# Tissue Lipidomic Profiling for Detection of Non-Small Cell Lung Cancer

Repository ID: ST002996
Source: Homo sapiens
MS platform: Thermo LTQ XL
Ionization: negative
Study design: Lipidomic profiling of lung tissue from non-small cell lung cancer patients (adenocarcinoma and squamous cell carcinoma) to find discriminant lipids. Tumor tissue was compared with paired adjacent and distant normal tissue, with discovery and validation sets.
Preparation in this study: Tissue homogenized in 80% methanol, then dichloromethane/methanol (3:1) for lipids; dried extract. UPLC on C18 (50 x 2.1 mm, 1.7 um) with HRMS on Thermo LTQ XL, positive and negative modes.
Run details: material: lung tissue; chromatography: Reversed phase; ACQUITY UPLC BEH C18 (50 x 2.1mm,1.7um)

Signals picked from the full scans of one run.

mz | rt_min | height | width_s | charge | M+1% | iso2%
628.545 | 13.29 | 7.0e5 | 13 | 1 | 46 | 34
860.640 | 13.29 | 3.2e5 | 19 | 1 | 82 | 33
912.639 | 13.29 | 1.4e5 | 12 | 1 | 66 | -
720.480 | 13.29 | 1.4e5 | 17 | - | - | -
857.607 | 13.29 | 1.3e5 | 10 | - | - | -
835.671 | 13.29 | 1.2e5 | 19 | - | - | -
910.641 | 13.29 | 1.0e5 | 49 | - | - | -
764.604 | 13.29 | 9.5e4 | 23 | - | - | -
648.914 | 13.29 | 8.6e4 | 38 | - | - | -
1062.713 | 13.29 | 8.0e4 | 10 | - | - | -
863.685 | 13.29 | 7.4e4 | 17 | - | - | -
145.003 | 13.29 | 6.2e4 | 130 | - | - | -
883.692 | 13.31 | 8.3e5 | 17 | 1 | 56 | 21
990.711 | 13.31 | 4.4e5 | 15 | 1 | 66 | 31
754.576 | 13.31 | 3.6e5 | 25 | 1 | 49 | -
729.614 | 13.31 | 2.5e5 | 13 | 1 | 53 | -
133.013 | 13.31 | 1.6e5 | 21 | - | - | -
1170.795 | 13.31 | 1.5e5 | 15 | - | - | -
532.926 | 13.31 | 1.3e5 | 25 | - | - | -
857.590 | 13.31 | 1.1e5 | 16 | - | - | -
1183.298 | 13.31 | 1.1e5 | 6 | 2 | 124 | -
731.578 | 13.31 | 9.9e4 | 26 | - | - | -
1171.295 | 13.31 | 9.6e4 | 14 | - | - | -
773.646 | 13.31 | 6.8e4 | 7 | - | - | -
840.659 | 13.31 | 6.3e4 | 8 | - | - | -
1019.737 | 13.31 | 5.7e4 | 20 | - | - | -
970.722 | 13.31 | 5.4e4 | 17 | - | - | -
534.923 | 13.31 | 5.4e4 | 9 | - | - | -
772.512 | 13.33 | 6.8e5 | 15 | 1 | 45 | 15
644.598 | 13.33 | 4.2e5 | 12 | 1 | 52 | -
780.593 | 13.33 | 4.2e5 | 21 | - | - | -
834.624 | 13.33 | 4.0e5 | 16 | 1 | 64 | -
1049.682 | 13.33 | 1.1e5 | 15 | 1 | 84 | -
735.634 | 13.33 | 9.9e4 | 13 | - | - | -
773.616 | 13.33 | 8.0e4 | 6 | - | - | -
1030.689 | 13.33 | 7.0e4 | 8 | - | - | -
745.610 | 13.33 | 6.9e4 | 8 | - | - | -
808.587 | 13.33 | 6.1e4 | 12 | - | - | -
172.652 | 13.33 | 5.7e4 | 8 | - | - | -
115.039 | 13.33 | 5.4e4 | 72 | - | - | -
